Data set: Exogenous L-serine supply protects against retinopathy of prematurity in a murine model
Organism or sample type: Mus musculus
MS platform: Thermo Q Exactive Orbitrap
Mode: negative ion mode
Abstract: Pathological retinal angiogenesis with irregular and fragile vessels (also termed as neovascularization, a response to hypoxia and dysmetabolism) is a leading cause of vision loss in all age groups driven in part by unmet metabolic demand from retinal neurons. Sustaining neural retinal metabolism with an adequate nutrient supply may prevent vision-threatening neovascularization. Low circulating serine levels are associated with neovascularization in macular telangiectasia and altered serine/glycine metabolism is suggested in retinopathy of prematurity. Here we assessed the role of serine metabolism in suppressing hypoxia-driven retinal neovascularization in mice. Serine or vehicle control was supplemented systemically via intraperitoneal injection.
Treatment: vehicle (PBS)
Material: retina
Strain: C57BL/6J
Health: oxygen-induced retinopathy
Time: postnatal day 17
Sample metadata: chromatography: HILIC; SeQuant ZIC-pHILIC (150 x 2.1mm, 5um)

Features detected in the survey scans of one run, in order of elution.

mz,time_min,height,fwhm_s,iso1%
256.0942,3.11,1.8e4,18,-
181.0717,3.11,1.8e4,134,-
83.0375,3.11,1.7e4,22,-
230.0671,3.11,1.6e4,25,-
189.0404,3.11,1.5e4,22,-
166.0390,3.14,8.8e4,8,-
333.1965,3.14,6.7e4,7,-
223.0633,3.14,5.5e4,8,-
524.2980,3.14,5.4e4,15,-
167.0364,3.14,5.3e4,7,-
105.0164,3.14,5.2e4,8,-
599.3189,3.14,4.3e4,15,-
178.0608,3.14,4.0e4,86,-
144.0427,3.14,2.6e4,31,-
278.1148,3.14,2.4e4,22,-
136.0138,3.14,1.8e4,13,-
153.0655,3.14,1.8e4,31,-
100.6808,3.14,1.7e4,43,-
217.0717,3.14,1.6e4,37,-
568.2670,3.17,1.1e5,13,22
584.3559,3.17,5.6e4,19,-
386.2107,3.17,4.3e4,8,-
437.2661,3.17,2.3e4,18,-
213.1483,3.17,2.2e4,13,-
129.0444,3.17,1.7e4,21,-
135.0379,3.17,1.6e4,18,-
214.0914,3.17,1.6e4,21,-
229.9349,3.20,1.1e5,12,-
231.9304,3.20,5.4e4,10,-
121.9982,3.20,3.7e4,182,-
628.3241,3.20,3.6e4,18,-
619.2875,3.20,3.2e4,13,-
512.2675,3.20,2.1e4,8,-
763.5583,3.20,1.9e4,22,-
155.1062,3.20,1.9e4,13,-
462.2972,3.20,1.5e4,9,-
270.1158,3.22,5.4e4,7,-
315.1737,3.25,9.0e4,8,-
190.5448,3.25,5.6e4,7,-
478.2929,3.25,3.2e4,14,-
582.3399,3.25,1.6e4,11,-
452.2769,3.27,8.1e4,11,24
311.1159,3.27,7.6e4,19,-
525.2803,3.27,5.5e4,15,-
409.2348,3.27,5.2e4,15,-
500.2768,3.27,5.0e4,13,30
571.2878,3.27,3.5e4,11,-
146.0233,3.27,3.4e4,83,-
436.2824,3.27,3.1e4,15,-
225.1847,3.27,2.6e4,8,-
256.1000,3.27,2.3e4,8,-
313.1210,3.27,2.1e4,8,-
318.8679,3.27,1.9e4,8,-
199.1326,3.27,1.8e4,19,-
209.0476,3.29,9.8e4,5,-
435.2502,3.29,2.2e4,13,-
217.1082,3.29,1.7e4,31,-
163.0691,3.29,1.6e4,110,-
121.0274,3.29,1.6e4,7,-
175.0975,3.29,1.3e4,10,-
203.5673,3.31,8.9e4,5,-
408.1436,3.31,4.7e4,7,-
159.1012,3.31,4.5e4,5,-
83.0101,3.31,1.3e4,23,-
245.1144,3.31,1.2e4,9,-
106.0600,3.33,5.9e4,22,-
172.9900,3.33,5.5e4,8,-
201.1119,3.33,5.1e4,7,-
246.9907,3.33,2.5e4,11,-
190.0608,3.33,1.5e4,22,-
199.1690,3.35,7.7e4,9,-
185.1169,3.35,2.6e4,13,-
188.0422,3.35,1.3e4,7,-
295.1210,3.38,1.0e5,6,-
129.0907,3.38,9.2e4,6,-
252.0722,3.38,8.7e4,6,-
96.9588,3.38,7.2e4,7,-
171.1012,3.38,7.0e4,7,-
351.9790,3.38,5.2e4,7,-
327.2320,3.38,4.9e4,6,-
228.1593,3.38,4.6e4,6,-
155.0699,3.38,2.8e4,9,-
183.1013,3.38,1.9e4,9,-
124.0583,3.38,1.8e4,20,-
135.9436,3.38,1.5e4,14,-
154.9410,3.40,1.0e5,18,-
349.9807,3.40,6.1e4,7,-
96.0078,3.40,5.2e4,35,-
156.9392,3.40,4.9e4,10,-
195.0319,3.40,3.8e4,15,-
203.0674,3.40,1.4e4,11,-
214.8316,3.43,8.0e4,11,-
207.8640,3.43,5.0e4,7,-
281.1055,3.43,3.8e4,12,-
207.0108,3.43,3.2e4,18,-
215.8364,3.43,3.1e4,43,-
140.0482,3.43,1.7e4,11,-
796.5593,3.43,1.3e4,22,-
150.9964,3.43,1.2e4,12,-
195.9676,3.46,9.7e4,27,21
212.8335,3.46,8.1e4,9,-
125.8989,3.46,7.8e4,15,-
107.9328,3.46,6.7e4,17,-
203.8331,3.46,4.8e4,11,-
198.8637,3.46,4.5e4,8,-
214.9620,3.46,3.6e4,14,-
233.9835,3.46,1.7e4,23,-
235.9739,3.46,1.3e4,8,-
165.9625,3.48,9.5e4,15,-
109.0282,3.48,2.1e4,9,-
257.0049,3.50,1.6e4,11,-
763.5580,3.50,1.2e4,24,-
217.8346,3.52,1.6e4,27,-
137.0230,3.54,2.4e4,14,-
107.0555,3.54,2.1e4,17,-
673.4797,3.54,1.4e4,18,-
823.5849,3.54,1.3e4,12,-
166.0174,3.56,6.8e4,7,-
236.0915,3.56,6.0e4,21,-
118.0033,3.56,3.4e4,239,-
73.0282,3.56,1.7e4,49,-
254.1036,3.56,1.6e4,50,-
774.5429,3.59,3.9e4,21,47
204.9990,3.59,3.5e4,45,-
254.9106,3.59,3.0e4,8,-
723.5143,3.59,1.5e4,16,-
277.0005,3.59,1.5e4,13,-
906.1107,3.59,1.2e4,31,-
208.0095,3.61,8.1e4,13,-
848.6002,3.61,8.0e4,34,51
181.9725,3.61,6.4e4,12,-
766.5389,3.61,5.9e4,33,47
166.9747,3.61,5.6e4,9,-
202.1070,3.61,4.1e4,24,-
121.0281,3.61,3.1e4,13,-
169.9692,3.61,3.0e4,11,-
129.0543,3.61,3.0e4,27,-
231.9042,3.61,2.7e4,9,-
181.0162,3.61,1.9e4,14,-
87.0439,3.61,1.9e4,49,-
69.9170,3.61,1.7e4,24,-
353.9550,3.61,1.7e4,41,-
265.1197,3.61,1.2e4,21,-
313.8695,3.61,1.2e4,19,-
135.0050,3.63,8.9e4,21,-
135.0027,3.63,3.9e4,23,-
288.0373,3.63,2.1e4,15,-
78.3851,3.63,1.9e4,14,-
173.0569,3.63,1.8e4,8,-
115.5771,3.63,1.8e4,14,-
256.9088,3.63,1.5e4,12,-
103.0387,3.63,1.4e4,10,-
226.5313,3.63,1.3e4,23,-
629.2490,3.63,1.3e4,28,-
69.8911,3.63,1.2e4,18,-
169.0505,3.65,6.2e4,153,-
237.0881,3.65,5.9e4,68,-
150.0004,3.65,4.8e4,17,-
115.0751,3.65,4.6e4,48,-
107.0547,3.65,4.3e4,43,-
224.0928,3.65,3.8e4,27,-
207.0874,3.65,3.0e4,55,-
282.1098,3.65,2.8e4,47,-
131.0601,3.65,2.4e4,12,-
750.5418,3.65,2.3e4,30,50
221.8856,3.65,2.1e4,31,-
164.9698,3.65,2.1e4,12,-
311.8714,3.65,2.0e4,11,-
84.7071,3.65,2.0e4,10,-
129.0444,3.65,1.7e4,47,-
74.0235,3.65,1.6e4,16,-
279.6685,3.65,1.6e4,31,-
294.1098,3.65,1.6e4,17,-
110.0709,3.65,1.5e4,11,-
254.1148,3.65,1.5e4,30,-
105.0319,3.65,1.5e4,26,-
168.0123,3.65,1.4e4,8,-
174.0852,3.65,1.3e4,16,-
184.0695,3.65,1.3e4,16,-
203.0673,3.65,1.2e4,9,-
267.2319,3.65,1.2e4,24,-
187.2161,3.65,1.2e4,17,-
162.9015,3.67,4.2e4,11,-
222.9384,3.67,3.0e4,24,-
84.7059,3.67,2.7e4,15,-
164.8984,3.67,2.3e4,14,-
69.9168,3.67,2.0e4,18,-
462.3050,3.67,1.6e4,27,-
827.8806,3.67,1.4e4,6,-
188.0645,3.69,1.4e4,5,-
133.9781,3.72,9.5e4,16,-
165.0542,3.72,3.4e4,30,-
222.0251,3.72,1.5e4,28,-
85.0395,3.72,1.4e4,30,-
239.0675,3.72,1.4e4,43,-
115.5773,3.72,1.3e4,8,-
134.0899,3.72,1.2e4,13,-
684.1987,3.72,1.1e4,9,-
371.9329,3.74,2.7e4,24,-
245.1144,3.74,1.5e4,51,-
